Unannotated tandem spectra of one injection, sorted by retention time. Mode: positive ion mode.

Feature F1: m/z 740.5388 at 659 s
- Big peaks, > 50 %: 599.517
- Mid-size peaks, 10–50 %: 600.520,601.525
- Small peaks, ≤ 10 %: 263.244,306.288,337.281,737.808,737.474,738.146,264.246

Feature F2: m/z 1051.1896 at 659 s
- Big peaks, > 50 %: 1051.191
- Mid-size peaks, 10–50 %: 309.286,307.270
- Small peaks, ≤ 10 %: 310.288,1048.710,308.275,1048.213,133.089,1049.213,177.117,569.330,89.061,525.302,481.276

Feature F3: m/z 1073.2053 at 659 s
- Big peaks, > 50 %: 1073.205
- Mid-size peaks, 10–50 %: 309.286,307.270
- Small peaks, ≤ 10 %: 310.288,1070.725,308.273,1071.233,133.088,1070.230,985.156,525.298,985.653,569.326,89.063

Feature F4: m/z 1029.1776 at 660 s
- Big peaks, > 50 %: 1029.177
- Mid-size peaks, 10–50 %: 309.286,307.270
- Small peaks, ≤ 10 %: 310.288,133.089,1026.698,308.275,1027.202,1026.198,89.062,263.244,265.258,525.301,569.331

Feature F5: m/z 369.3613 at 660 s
- Big peaks, > 50 %: 147.120,161.136,369.362
- Mid-size peaks, 10–50 %: 135.121,109.104,175.153,133.104,149.137,107.088,119.089,121.104,95.088,215.186,159.121

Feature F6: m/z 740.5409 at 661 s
- Big peaks, > 50 %: 599.518,600.520
- Mid-size peaks, 10–50 %: 601.526
- Small peaks, ≤ 10 %: 337.282,263.242,306.288,137.136,597.500,123.121,245.234

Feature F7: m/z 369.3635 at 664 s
- Big peaks, > 50 %: 147.121,161.137
- Mid-size peaks, 10–50 %: 369.365,109.104,135.122,175.153,133.106,95.089,149.136,119.089,215.188,107.089,93.073,123.120

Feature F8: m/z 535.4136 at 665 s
- Big peaks, > 50 %: 535.415
- Mid-size peaks, 10–50 %: 425.377,257.182
- Small peaks, ≤ 10 %: 439.395,271.199,426.382,383.330,243.167,447.363,279.165,520.524,257.217,337.290,255.203

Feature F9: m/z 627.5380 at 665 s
- Big peaks, > 50 %: 327.263,355.295,409.345,493.440
- Mid-size peaks, 10–50 %: 437.376,356.299,494.445,328.268,155.148,183.180,410.348,465.407,383.331,521.474

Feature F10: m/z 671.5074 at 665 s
- Big peaks, > 50 %: 671.505
- Mid-size peaks, 10–50 %: 355.297,317.220,583.451,383.330
- Small peaks, ≤ 10 %: 319.234,273.197,585.472,337.284,445.309,291.206,584.451,443.286,211.215

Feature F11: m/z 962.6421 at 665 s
- Big peaks, > 50 %: 962.644
- Mid-size peaks, 10–50 %: 309.289,307.273
- Small peaks, ≤ 10 %: 310.291,308.278,960.664,133.091,960.170,525.304,89.062,481.272,569.334,177.119,311.298

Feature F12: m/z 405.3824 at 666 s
- Big peaks, > 50 %: 405.382,85.031
- Small peaks, ≤ 10 %: 113.062,109.104,95.088,347.338,83.088,135.120,149.136,119.089,329.331,133.105,97.103,363.368

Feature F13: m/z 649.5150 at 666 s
- Big peaks, > 50 %: 647.500,649.515
- Mid-size peaks, 10–50 %: 646.489
- Small peaks, ≤ 10 %: 321.248,293.216,327.261,355.292,559.448,531.413,447.319,323.262,449.333,533.429,561.462

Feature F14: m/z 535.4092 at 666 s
- Big peaks, > 50 %: 535.407
- Mid-size peaks, 10–50 %: 365.113
- Small peaks, ≤ 10 %: 425.374,282.283,533.293,447.354,251.132,411.360,426.383,257.185,243.158,520.511,426.817

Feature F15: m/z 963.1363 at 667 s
- Big peaks, > 50 %: 963.136
- Mid-size peaks, 10–50 %: 309.286,307.271
- Small peaks, ≤ 10 %: 310.289,960.158,308.274,960.654,961.165,133.088,525.296,875.089,875.584,569.330,481.269

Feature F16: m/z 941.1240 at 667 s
- Big peaks, > 50 %: 941.123
- Mid-size peaks, 10–50 %: 309.286,307.270
- Small peaks, ≤ 10 %: 310.290,133.088,308.271,481.269,938.639,525.302,938.143,569.326,265.257,263.240,177.116

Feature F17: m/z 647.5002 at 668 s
- Big peaks, > 50 %: 647.500
- Mid-size peaks, 10–50 %: 321.247
- Small peaks, ≤ 10 %: 559.445,645.485,327.260,355.293,293.215,447.318,560.447,561.462,531.414,322.251,328.264,521.469

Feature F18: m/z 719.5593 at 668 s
- Big peaks, > 50 %: 719.559
- Mid-size peaks, 10–50 %: 717.544,337.243
- Small peaks, ≤ 10 %: 463.316,631.505,383.325,716.529,338.241,632.509,335.227,407.328,575.510,464.319,649.515

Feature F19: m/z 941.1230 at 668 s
- Big peaks, > 50 %: 941.124
- Mid-size peaks, 10–50 %: 309.287
- Small peaks, ≤ 10 %: 307.272,310.291,308.273,525.298,481.275,938.139,265.255,938.643,569.328,289.254,853.574,133.092

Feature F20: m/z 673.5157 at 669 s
- Big peaks, > 50 %: 673.516,671.501
- Small peaks, ≤ 10 %: 289.184,583.447,263.169,184.078,381.310,585.462,383.321,291.202,293.215,337.281,319.234,409.339

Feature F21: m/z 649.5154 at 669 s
- Big peaks, > 50 %: 649.516,647.501
- Mid-size peaks, 10–50 %: 293.216
- Small peaks, ≤ 10 %: 559.446,355.292,419.287,561.460,295.232,321.247,421.303,327.260,560.450

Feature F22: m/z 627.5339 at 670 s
- Big peaks, > 50 %: 355.293
- Mid-size peaks, 10–50 %: 381.309,521.467,327.260,356.296,522.473,211.211
- Small peaks, ≤ 10 %: 382.314,409.341,237.228,537.466,383.325,328.265,311.267

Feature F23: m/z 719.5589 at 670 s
- Big peaks, > 50 %: 719.561
- Mid-size peaks, 10–50 %: 717.544,337.244
- Small peaks, ≤ 10 %: 649.514,631.508,716.539,463.315,309.211,549.427,335.222,629.488,650.512,407.332,575.507

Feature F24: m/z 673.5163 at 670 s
- Big peaks, > 50 %: 673.517
- Mid-size peaks, 10–50 %: 671.502
- Small peaks, ≤ 10 %: 585.461,273.195,184.078,381.309,319.233,321.246,383.326,293.216,291.201,353.280,586.461,417.274

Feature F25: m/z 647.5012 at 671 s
- Big peaks, > 50 %: 647.501
- Mid-size peaks, 10–50 %: 293.216,559.447
- Small peaks, ≤ 10 %: 355.293,419.289,321.248,327.261,560.451,561.462,383.326,521.468,447.318,356.296,421.302

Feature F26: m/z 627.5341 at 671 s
- Big peaks, > 50 %: 355.292,353.277,383.325,521.469,327.260
- Mid-size peaks, 10–50 %: 381.309,354.280,356.298,537.462,522.474,409.345,109.103,313.281,95.088

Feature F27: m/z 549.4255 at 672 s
- Big peaks, > 50 %: 549.425
- Mid-size peaks, 10–50 %: 327.261,355.293,411.357
- Small peaks, ≤ 10 %: 383.324,433.340,349.241,377.274,405.306,412.361,127.114,155.147,356.295,299.227

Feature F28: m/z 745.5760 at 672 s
- Big peaks, > 50 %: 745.577
- Mid-size peaks, 10–50 %: 743.560,601.526,337.245
- Small peaks, ≤ 10 %: 657.526,463.317,600.522,742.542,409.341,118.090,743.012,335.229,338.246,264.246

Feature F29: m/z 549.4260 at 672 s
- Big peaks, > 50 %: 549.426
- Mid-size peaks, 10–50 %: 411.358,327.261,355.294
- Small peaks, ≤ 10 %: 433.340,299.229,383.325,412.361,349.243,155.147,99.084,328.265,377.276,127.115

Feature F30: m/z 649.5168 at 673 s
- Big peaks, > 50 %: 649.517,647.502
- Small peaks, ≤ 10 %: 561.463,559.447,355.293,265.182,321.247,293.217,391.255,327.262,383.323,323.263,562.466,447.319

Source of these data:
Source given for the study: food metagenome
MS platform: maXis
Food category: food_source_complex
Method: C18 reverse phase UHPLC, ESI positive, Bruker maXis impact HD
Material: Custard
Setting: solid material, frozen
Extract: ethanol-water (19:1)
Title: GFOP - Food - Beverage - Data set 1
Tags: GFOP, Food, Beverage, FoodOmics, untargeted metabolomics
